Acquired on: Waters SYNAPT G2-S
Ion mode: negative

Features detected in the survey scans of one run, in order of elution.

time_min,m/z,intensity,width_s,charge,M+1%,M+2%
12.42,228.903,2.2e2,59,-,-,-
12.42,239.066,2.0e2,48,-,-,-
12.47,381.227,7.9e2,24,-,-,-
12.47,101.934,5.8e2,91,-,-,-
12.47,574.776,2.8e2,92,-,-,-
12.47,348.883,2.8e2,23,-,-,-
12.47,822.703,2.1e2,28,-,-,-
12.47,768.706,2.1e2,56,-,-,-
12.47,280.988,1.3e2,28,-,-,-
12.55,846.732,3.0e2,84,-,-,-
12.61,830.756,4.6e2,35,-,-,-
12.61,338.865,4.1e2,56,-,-,-
12.61,135.895,3.3e2,40,-,-,-
12.61,137.024,1.9e2,28,-,-,-
12.61,340.863,1.8e2,44,-,-,-
12.69,128.959,4.8e2,84,-,-,-
12.69,848.767,3.1e2,35,-,-,-
12.69,144.046,3.1e2,43,-,-,-
12.69,264.964,1.5e2,31,-,-,-
12.69,145.950,1.2e2,36,-,-,-
12.75,213.015,7.3e2,95,-,-,-
12.75,157.012,7.3e2,68,-,-,-
12.75,822.754,3.2e2,25,-,-,-
12.75,485.874,2.4e2,112,-,-,-
12.75,360.974,2.2e2,20,-,-,-
12.75,779.742,1.7e2,40,-,-,-
12.82,712.743,3.0e2,56,-,-,-
12.82,822.715,2.9e2,28,-,-,-
12.82,774.796,2.7e2,20,-,-,-
12.82,848.728,2.6e2,28,-,-,-
12.82,836.694,1.4e2,40,-,-,-
12.82,172.988,1.4e2,33,-,-,-
12.88,321.173,3.2e3,33,1,16,-
12.88,814.775,4.3e2,12,-,-,-
12.88,311.200,2.5e2,40,-,-,-
12.88,270.880,1.6e2,40,-,-,-
12.94,196.025,4.0e2,76,-,-,-
12.94,244.976,3.6e2,48,-,-,-
12.94,128.036,3.0e2,40,-,-,-
12.94,296.888,2.1e2,33,-,-,-
13.02,225.956,3.8e2,28,-,-,-
13.02,389.161,3.8e2,28,-,-,-
13.02,292.985,3.8e2,68,-,-,-
13.02,726.724,3.3e2,36,-,-,-
13.02,490.812,3.2e2,123,-,-,-
13.02,654.796,2.6e2,20,-,-,-
13.08,136.892,1.0e3,104,-,-,-
13.08,185.007,4.1e2,21,-,-,-
13.08,516.818,4.1e2,28,-,-,-
13.08,142.996,4.0e2,33,-,-,-
13.08,197.992,2.8e2,56,-,-,-
13.08,586.803,2.2e2,32,-,-,-
13.08,172.942,2.1e2,33,-,-,-
13.15,558.803,5.5e2,32,-,-,-
13.15,778.731,3.5e2,151,-,-,-
13.15,448.829,2.3e2,69,-,-,-
13.21,364.868,4.0e2,36,-,-,-
13.21,125.929,2.9e2,36,-,-,-
13.21,239.068,2.9e2,16,-,-,-
13.21,821.720,2.8e2,41,-,-,-
13.21,492.814,2.5e2,20,-,-,-
13.29,144.923,2.5e3,15,-,-,-
13.29,500.842,2.1e3,20,-,-,-
13.29,348.895,1.9e3,76,-,-,-
13.29,652.790,1.8e3,20,-,-,-
13.29,804.737,1.4e3,15,-,-,-
13.29,736.752,1.0e3,28,-,-,-
13.29,129.976,9.6e2,76,-,-,-
13.29,814.771,9.3e2,20,-,-,-
13.29,722.777,8.5e2,15,-,-,-
13.29,279.163,8.2e2,20,-,-,-
13.29,432.855,7.8e2,40,-,-,-
13.29,626.788,7.2e2,15,-,-,-
13.29,758.812,7.0e2,16,-,-,-
13.29,280.907,6.8e2,59,-,-,-
13.29,806.784,6.4e2,23,-,-,-
13.29,778.738,6.0e2,32,-,-,-
13.29,418.880,5.0e2,28,-,-,-
13.29,502.841,4.9e2,23,-,-,-
13.29,752.728,4.9e2,28,-,-,-
13.29,425.257,4.2e2,20,-,-,-
13.29,560.798,3.7e2,20,-,-,-
13.29,323.167,3.3e2,40,-,-,-
13.29,516.806,3.3e2,25,-,-,-
13.29,818.741,2.9e2,12,-,-,-
13.29,212.911,2.6e2,56,-,-,-
13.29,318.950,2.6e2,84,-,-,-
13.29,275.168,2.5e2,45,-,-,-
13.29,764.805,1.6e2,48,-,-,-
13.35,416.882,3.1e3,20,-,-,-
13.35,379.155,3.0e3,20,-,-,-
13.35,788.764,3.0e3,15,-,-,-
13.35,568.830,2.7e3,15,-,-,-
13.35,720.777,2.2e3,15,-,-,-
13.35,309.173,1.9e3,20,1,20,-
13.35,790.767,1.2e3,15,-,-,-
13.35,678.803,1.2e3,12,-,-,-
13.35,762.762,1.2e3,15,-,-,-
13.35,622.842,1.1e3,15,-,-,-
13.35,458.867,1.0e3,28,-,-,-
13.35,486.870,9.7e2,15,-,-,-
13.35,584.803,9.5e2,48,-,-,-
13.35,196.947,8.7e2,32,-,-,-
13.35,321.210,8.2e2,20,-,-,-
13.35,689.835,7.6e2,12,-,-,-
13.35,474.838,7.2e2,20,-,-,-
13.35,470.895,7.2e2,15,-,-,-
13.35,846.722,6.9e2,15,-,-,-
13.35,806.736,6.5e2,20,-,-,-
13.35,570.830,6.4e2,15,-,-,-
13.35,334.920,6.0e2,20,-,-,-
13.35,183.012,5.9e2,33,-,-,-
13.35,654.788,5.9e2,15,-,-,-
13.35,780.738,5.3e2,28,-,-,-
13.35,696.774,4.8e2,28,-,-,-
13.35,822.758,4.6e2,15,-,-,-
13.35,265.950,4.6e2,20,-,-,-
13.35,350.894,4.2e2,15,-,-,-
13.35,628.787,3.8e2,132,-,-,-
13.35,544.824,3.8e2,20,-,-,-
13.35,476.837,3.8e2,61,-,-,-
13.35,197.963,3.7e2,12,-,-,-
13.35,324.888,3.4e2,48,-,-,-
13.41,325.183,8.8e2,45,-,-,-
13.41,390.878,8.3e2,20,-,-,-
13.41,154.948,2.0e2,17,-,-,-
13.49,134.865,2.1e3,17,-,-,-
13.49,132.868,1.5e3,17,-,-,-
13.49,136.863,8.9e2,23,-,-,-
13.55,200.881,2.7e3,12,-,-,-
13.55,279.614,2.2e3,16,-,-,-
13.55,268.868,1.8e3,12,-,-,-
13.55,194.905,1.5e3,36,-,-,-
13.55,114.935,1.3e3,12,-,-,-
13.55,294.830,1.1e3,44,-,-,-
13.55,135.971,5.8e2,16,-,-,-
13.55,231.052,2.9e2,16,-,-,-
13.55,118.967,1.8e2,28,-,-,-
13.63,224.062,2.0e3,23,2,43,-
13.63,238.077,1.3e3,23,-,-,-
13.63,168.989,1.1e3,20,-,-,-
13.63,245.067,8.4e2,21,-,-,-
13.63,173.871,6.6e2,36,-,-,-
13.63,261.850,6.4e2,41,-,-,-
13.63,149.994,5.2e2,40,-,-,-
13.63,125.874,5.1e2,16,-,-,-
13.63,102.972,4.6e2,20,-,-,-
13.63,351.162,4.5e2,20,-,-,-
13.63,221.840,2.2e2,36,-,-,-
13.63,177.903,1.5e2,33,-,-,-
13.68,246.074,1.4e3,23,-,-,-
13.68,326.902,5.3e2,23,-,-,-
13.68,225.061,4.9e2,20,-,-,-
13.68,339.827,2.7e2,31,-,-,-
13.68,447.815,2.1e2,20,-,-,-
13.76,391.842,4.7e2,56,-,-,-
13.76,175.961,3.9e2,56,-,-,-
13.76,443.829,3.8e2,44,-,-,-
13.76,394.889,3.8e2,52,-,-,-
13.76,187.881,1.5e2,36,-,-,-
13.82,190.928,2.2e3,44,-,-,-
13.82,307.855,1.5e3,28,1,22,15
13.82,149.908,1.1e3,52,-,-,-
13.82,488.827,9.6e2,39,-,-,-
13.82,263.865,8.9e2,31,-,-,-
13.82,392.779,8.4e2,24,-,-,-
13.82,217.861,7.6e2,25,-,-,-
13.82,196.915,5.6e2,31,-,-,-
13.82,350.857,5.4e2,44,-,-,-
13.82,285.908,3.8e2,15,-,-,-
13.82,199.941,3.0e2,48,-,-,-
13.82,437.849,2.8e2,28,-,-,-
13.82,311.831,2.8e2,28,-,-,-
13.82,162.933,2.7e2,28,-,-,-
13.82,498.783,2.6e2,16,-,-,-
13.82,563.727,2.5e2,39,-,-,-
13.82,776.638,2.4e2,43,-,-,-
13.82,132.905,2.1e2,31,-,-,-
13.82,556.753,1.9e2,43,-,-,-
13.82,410.809,1.9e2,16,-,-,-
13.82,505.802,1.8e2,28,-,-,-
13.82,374.814,1.8e2,20,-,-,-
13.88,420.840,3.0e3,39,1,18,-
13.88,262.858,1.5e3,33,-,-,-
13.88,291.883,1.0e3,44,-,-,-
13.88,605.755,6.9e2,20,-,-,-
13.88,135.902,6.2e2,28,-,-,-
13.88,143.935,6.1e2,36,-,-,-
13.88,422.823,5.7e2,28,-,-,-
13.88,418.846,5.1e2,39,-,-,-
13.88,233.930,5.1e2,15,-,-,-
13.88,346.840,5.0e2,28,-,-,-
13.88,218.867,4.3e2,31,-,-,-
13.88,478.771,3.7e2,51,-,-,-
13.88,206.973,3.4e2,48,-,-,-
13.88,148.900,3.3e2,67,-,-,-
13.88,272.880,2.9e2,36,-,-,-
13.88,379.822,2.6e2,28,-,-,-
13.88,312.840,2.6e2,35,-,-,-
13.88,225.898,2.4e2,35,-,-,-
